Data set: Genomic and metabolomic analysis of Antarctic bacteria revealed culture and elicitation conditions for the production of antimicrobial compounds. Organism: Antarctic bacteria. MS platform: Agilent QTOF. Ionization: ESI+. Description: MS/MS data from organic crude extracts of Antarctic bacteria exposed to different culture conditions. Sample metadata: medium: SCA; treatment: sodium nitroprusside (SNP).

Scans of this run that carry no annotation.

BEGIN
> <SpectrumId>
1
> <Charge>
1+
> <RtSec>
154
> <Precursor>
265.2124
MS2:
52.9993(5541)
54.9766(3379)
55.0133(3789)
67.0101(9999)
68.0118(1301)
69.0288(2198)
76.9931(1225)
79.0074(2849)
80.0188(2004)
80.9875(1568)
81.0223(1199)
85.0549(995)
91.0042(1301)
92.0128(836)
93.0222(1294)
94.0261(1665)
95.0050(1842)
95.0369(8485)
96.9265(853)
97.0194(1970)
106.0233(344)
106.9961(2566)
109.0094(562)
117.0130(1571)
120.0400(1315)
171.0354(330)
250.9192(790)
END

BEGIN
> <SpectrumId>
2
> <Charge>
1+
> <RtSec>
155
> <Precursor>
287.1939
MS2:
74.0604(1985)
118.0851(1490)
287.1971(9999)
END

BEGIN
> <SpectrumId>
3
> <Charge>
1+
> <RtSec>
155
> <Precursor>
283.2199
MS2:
89.0620(722)
128.1036(451)
133.0795(1952)
190.1660(961)
192.0988(2264)
229.2219(229)
239.1467(475)
283.2223(9999)
END

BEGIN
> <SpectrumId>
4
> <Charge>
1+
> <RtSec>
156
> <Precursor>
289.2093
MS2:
59.0493(9999)
190.1283(742)
250.1882(886)
272.2694(1450)
END

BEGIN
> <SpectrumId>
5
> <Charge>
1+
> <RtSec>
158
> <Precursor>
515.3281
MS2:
57.0683(609)
121.0701(93)
154.0828(469)
228.2310(820)
279.9979(504)
292.1487(106)
312.1451(696)
315.1800(843)
359.3511(252)
399.2818(771)
415.8647(164)
480.2486(414)
497.3107(317)
515.3335(9999)
END

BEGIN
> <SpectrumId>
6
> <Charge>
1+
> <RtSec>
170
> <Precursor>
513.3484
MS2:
269.2434(589)
313.1404(205)
513.3495(9999)
END

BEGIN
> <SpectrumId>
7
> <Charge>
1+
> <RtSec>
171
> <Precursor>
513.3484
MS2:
74.0587(1913)
79.0514(1156)
89.0818(1019)
101.0634(415)
171.1146(1143)
256.2581(2269)
261.1220(862)
269.2421(664)
284.2656(130)
339.2464(1512)
388.3245(1655)
498.3362(318)
513.3531(9999)
END

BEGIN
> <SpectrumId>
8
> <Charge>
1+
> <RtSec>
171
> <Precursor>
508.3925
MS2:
57.0693(2298)
63.0422(1477)
69.0659(1560)
71.0886(1484)
73.0261(3296)
89.0619(6606)
95.0830(1377)
99.1141(1310)
103.0738(1511)
109.1030(1235)
129.0904(9999)
130.0960(1043)
133.0874(5185)
134.0990(1861)
155.1063(2250)
159.1198(1377)
163.1447(1811)
164.1487(1455)
167.1488(1312)
213.2173(1841)
216.1164(2041)
217.2040(1514)
279.2004(1127)
283.1773(2678)
284.1710(2026)
295.2379(1405)
311.1677(3278)
345.2675(1197)
349.2849(2369)
401.3002(2176)
447.3745(1125)
465.3721(2214)
473.3682(2964)
474.3587(1898)
484.5644(2695)
END

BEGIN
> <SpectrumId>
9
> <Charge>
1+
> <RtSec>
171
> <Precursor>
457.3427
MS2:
71.0847(233)
160.0910(260)
277.1814(202)
358.2999(166)
410.2948(360)
422.3372(169)
428.3147(155)
454.6982(81)
457.3491(9999)
END

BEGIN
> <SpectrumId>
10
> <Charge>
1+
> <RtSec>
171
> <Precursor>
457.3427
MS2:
85.0972(209)
93.0683(583)
119.0050(671)
123.0784(129)
133.0810(485)
137.0649(129)
139.1087(242)
148.0388(87)
157.1054(153)
164.1047(388)
201.1578(128)
218.0762(173)
225.1590(134)
235.1408(86)
278.9920(66)
315.1777(166)
320.7853(144)
362.2564(69)
362.3235(175)
383.2932(489)
384.3008(193)
411.2615(104)
422.2891(131)
439.2231(120)
440.2819(140)
441.8081(157)
457.3470(9999)
END

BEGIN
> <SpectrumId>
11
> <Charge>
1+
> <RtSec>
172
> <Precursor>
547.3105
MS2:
97.1025(125)
167.0996(60)
407.2823(85)
439.1857(65)
547.3163(9999)
END

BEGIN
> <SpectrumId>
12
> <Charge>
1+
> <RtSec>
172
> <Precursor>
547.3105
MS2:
212.8004(52)
261.1547(96)
390.2140(75)
440.2307(61)
441.2906(50)
483.3230(63)
511.3296(131)
547.3160(9999)
END

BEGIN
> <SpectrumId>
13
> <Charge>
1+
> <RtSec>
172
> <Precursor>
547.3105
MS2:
123.1203(89)
124.0505(90)
161.0882(63)
175.1465(166)
205.1255(64)
219.0940(58)
219.1291(53)
235.1423(56)
264.1269(111)
289.1733(80)
298.3456(111)
333.1968(98)
345.1875(56)
426.3024(77)
441.3082(239)
444.1559(198)
469.3175(87)
481.3481(90)
493.3398(56)
494.3233(115)
511.3329(1776)
512.3411(563)
531.3234(59)
547.3140(9999)
END

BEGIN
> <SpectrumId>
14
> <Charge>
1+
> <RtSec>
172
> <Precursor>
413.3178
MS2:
81.0692(357)
159.1156(540)
263.2300(684)
263.3025(281)
281.1327(331)
319.7090(395)
397.3081(66)
413.3200(9999)
END

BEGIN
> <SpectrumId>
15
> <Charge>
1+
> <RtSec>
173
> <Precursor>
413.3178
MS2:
87.0470(7812)
88.0502(557)
97.1010(801)
122.0763(1295)
175.1405(450)
213.0753(912)
246.1427(855)
259.0656(499)
285.3013(356)
342.2451(592)
368.2837(756)
413.3192(9999)
END

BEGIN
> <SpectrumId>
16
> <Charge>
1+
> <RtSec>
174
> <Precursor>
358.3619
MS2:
106.0864(6578)
118.0407(5628)
156.1726(9999)
180.0966(8124)
216.1455(5261)
272.0743(5085)
310.3421(7712)
311.3498(9893)
341.0554(5196)
341.3577(4497)
END

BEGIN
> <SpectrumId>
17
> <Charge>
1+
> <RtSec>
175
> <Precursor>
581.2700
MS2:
151.0689(775)
231.1654(1189)
256.0176(2001)
271.0392(1357)
283.2651(638)
339.1376(1069)
393.2254(1008)
423.2490(290)
436.2936(2773)
453.3357(526)
525.2049(1587)
538.2972(864)
572.6490(186)
581.2737(9999)
END

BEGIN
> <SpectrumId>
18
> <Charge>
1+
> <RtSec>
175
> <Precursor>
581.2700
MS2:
73.0625(3798)
97.0664(5649)
98.0920(4780)
129.0962(902)
138.0296(2003)
150.1008(5727)
197.1121(4057)
242.2832(1481)
310.1680(2905)
319.2817(4162)
336.2177(2978)
340.3178(2878)
348.2852(3205)
357.3320(1169)
375.2440(2856)
386.1576(3654)
411.1852(1716)
414.3183(5849)
425.2134(1550)
464.2302(1943)
471.0645(2019)
471.2603(3642)
498.1989(894)
521.3688(2964)
537.3203(1421)
546.4386(3088)
564.3489(2002)
581.2648(9999)
END

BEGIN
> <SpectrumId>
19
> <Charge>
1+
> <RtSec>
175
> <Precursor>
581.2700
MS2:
59.0471(3340)
62.9796(1448)
79.0514(3877)
85.0653(1637)
85.1002(2981)
87.0418(5727)
89.0568(9999)
123.0662(2005)
137.1055(2245)
157.1221(5024)
199.0356(5488)
199.0972(1262)
204.0672(4130)
211.0553(3693)
218.0612(1780)
237.0591(1752)
242.2836(3242)
257.2619(1005)
288.0573(3955)
298.2457(2202)
319.8334(4746)
326.3346(3235)
342.3158(2289)
448.2922(3076)
466.4529(3125)
467.3192(1859)
512.3525(1658)
516.1082(4196)
522.3165(2788)
545.2993(3215)
END

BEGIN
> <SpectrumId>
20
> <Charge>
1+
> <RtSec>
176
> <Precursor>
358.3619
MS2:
290.8692(492)
292.8954(302)
306.1240(1700)
306.3737(60)
306.9940(92)
358.3653(9999)
END

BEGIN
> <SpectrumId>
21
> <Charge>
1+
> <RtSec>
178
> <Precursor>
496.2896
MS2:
80.3768(243)
496.2967(9999)
END

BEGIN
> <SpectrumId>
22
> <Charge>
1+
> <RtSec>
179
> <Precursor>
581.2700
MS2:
480.2418(126)
481.2957(81)
509.3130(113)
578.2827(89)
579.2894(102)
581.2781(9999)
END

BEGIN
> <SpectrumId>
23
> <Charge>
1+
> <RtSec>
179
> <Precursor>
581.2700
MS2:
85.0654(146)
89.0569(544)
94.0399(469)
161.1284(124)
229.8320(126)
232.1369(152)
235.1251(187)
247.1343(189)
282.2707(187)
283.2592(63)
300.2314(183)
303.1983(142)
373.1597(147)
379.4428(271)
441.2911(239)
442.3085(152)
471.6826(117)
491.3343(148)
492.3040(198)
509.3224(648)
510.3298(411)
511.3340(117)
512.3219(193)
512.3517(93)
545.2924(417)
545.3275(279)
546.3005(129)
547.2869(136)
563.3795(228)
577.8501(71)
581.2751(9999)
END

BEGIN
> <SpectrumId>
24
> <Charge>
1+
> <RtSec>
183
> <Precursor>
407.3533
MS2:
123.0634(352)
250.1791(146)
269.2486(88)
290.2409(348)
346.3065(1963)
347.3094(804)
348.3052(244)
348.3356(170)
349.2768(177)
392.3366(179)
407.3575(9999)
END

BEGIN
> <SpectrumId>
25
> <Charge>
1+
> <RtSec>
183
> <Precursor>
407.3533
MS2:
82.0228(408)
123.0579(307)
131.0840(408)
136.0710(809)
137.0791(359)
186.8846(617)
192.1371(736)
262.2090(397)
271.1422(604)
284.1798(492)
346.3087(9999)
346.3837(383)
347.3093(3886)
348.3130(333)
361.3361(407)
392.3412(433)
END

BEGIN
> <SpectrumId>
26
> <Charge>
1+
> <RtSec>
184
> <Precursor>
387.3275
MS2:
75.0279(2693)
85.1029(989)
87.0451(4577)
127.1534(1677)
146.0592(2462)
195.1211(4126)
297.1067(2461)
311.7225(3420)
320.8621(1490)
320.9353(4021)
325.3326(861)
326.3351(4721)
387.3245(9999)
END

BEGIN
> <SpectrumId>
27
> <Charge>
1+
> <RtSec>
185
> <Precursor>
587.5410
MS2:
350.2753(413)
587.5446(9999)
END

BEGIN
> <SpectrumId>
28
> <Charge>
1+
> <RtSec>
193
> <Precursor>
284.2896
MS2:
72.0875(3122)
75.0254(1913)
284.2936(9999)
END

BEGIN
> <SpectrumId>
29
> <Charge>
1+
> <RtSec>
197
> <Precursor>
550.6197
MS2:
58.0659(199)
151.0742(399)
152.0769(116)
181.0510(137)
299.3478(197)
312.3298(80)
327.1916(274)
489.4318(120)
495.2560(265)
496.2875(282)
509.5025(106)
533.4570(135)
535.4786(206)
550.6258(9999)
END

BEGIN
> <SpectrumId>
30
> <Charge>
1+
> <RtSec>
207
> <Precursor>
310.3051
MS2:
89.0629(315)
97.1006(361)
310.3091(9999)
END

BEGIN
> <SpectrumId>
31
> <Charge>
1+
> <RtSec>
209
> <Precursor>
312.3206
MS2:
57.0714(845)
71.0861(530)
116.1055(79)
129.1093(124)
130.1273(596)
200.1983(220)
312.3244(9999)
END

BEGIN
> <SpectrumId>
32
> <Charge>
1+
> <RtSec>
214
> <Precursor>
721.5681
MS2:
69.0416(147)
102.1238(146)
253.1353(74)
397.2739(811)
486.9101(52)
501.9223(66)
556.9392(83)
721.5768(9999)
END

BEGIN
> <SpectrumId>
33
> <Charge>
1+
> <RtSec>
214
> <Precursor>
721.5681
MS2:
65.0350(726)
87.0468(719)
147.0591(533)
175.1317(612)
211.2070(427)
221.1359(452)
334.7577(800)
347.2849(359)
348.2916(463)
397.2719(9999)
398.2736(1955)
398.3716(456)
399.2631(619)
503.1248(300)
612.4290(374)
END

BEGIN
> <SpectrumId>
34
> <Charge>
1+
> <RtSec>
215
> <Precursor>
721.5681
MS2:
97.0660(350)
161.0927(309)
177.1123(325)
215.1252(417)
283.2640(355)
285.2402(352)
378.2188(502)
397.2729(9999)
397.7694(344)
398.2787(2317)
399.2789(837)
400.2669(684)
401.2656(573)
721.5760(1094)
END

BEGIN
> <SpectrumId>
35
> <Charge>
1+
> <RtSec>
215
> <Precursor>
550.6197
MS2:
57.0679(309)
59.0628(82)
99.0415(145)
150.9062(102)
167.8918(133)
299.3512(71)
301.2083(154)
312.3213(235)
338.8508(93)
480.4307(118)
505.6981(53)
534.4807(247)
547.3760(51)
548.1772(66)
550.6264(9999)
END

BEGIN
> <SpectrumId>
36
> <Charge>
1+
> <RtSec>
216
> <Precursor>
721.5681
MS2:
59.0608(150)
397.2773(583)
398.2723(212)
399.2692(139)
656.2308(115)
702.4841(82)
714.5325(93)
717.1711(166)
718.8293(214)
721.5764(9999)
END

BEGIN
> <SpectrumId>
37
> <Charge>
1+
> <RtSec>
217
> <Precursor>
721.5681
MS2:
57.0350(115)
71.0839(391)
107.0434(110)
115.0771(83)
125.1354(156)
175.1301(78)
198.2277(166)
348.2855(167)
350.2513(178)
385.2382(179)
396.2757(236)
397.2736(2324)
398.2755(977)
399.2710(206)
400.0429(96)
425.3291(148)
623.3826(83)
624.3788(186)
653.4955(106)
665.3237(93)
679.4532(108)
681.4558(150)
683.4064(96)
721.5751(9999)
END

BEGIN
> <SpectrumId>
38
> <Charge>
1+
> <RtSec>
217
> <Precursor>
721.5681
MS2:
58.0633(422)
71.0894(530)
87.0410(631)
206.0755(576)
215.1100(382)
321.2268(322)
347.2987(347)
383.1028(373)
397.2753(9999)
398.2300(846)
398.2796(3589)
399.2926(435)
400.2733(612)
460.3290(467)
469.2886(312)
549.3032(317)
665.3394(379)
683.4102(622)
683.4611(350)
721.5788(1002)
END

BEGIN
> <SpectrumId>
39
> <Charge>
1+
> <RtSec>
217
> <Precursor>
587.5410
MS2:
59.0491(179)
59.0632(532)
284.2856(176)
317.0084(136)
322.2324(296)
330.2407(83)
381.2838(65)
450.9460(98)
494.5422(77)
531.3719(99)
543.2373(182)
555.4795(125)
583.8925(60)
584.3425(58)
587.5460(9999)
END

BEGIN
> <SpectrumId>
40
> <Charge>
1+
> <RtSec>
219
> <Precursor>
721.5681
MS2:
248.0928(51)
389.2387(83)
397.2745(308)
493.3479(101)
639.9311(82)
721.5737(9999)
END
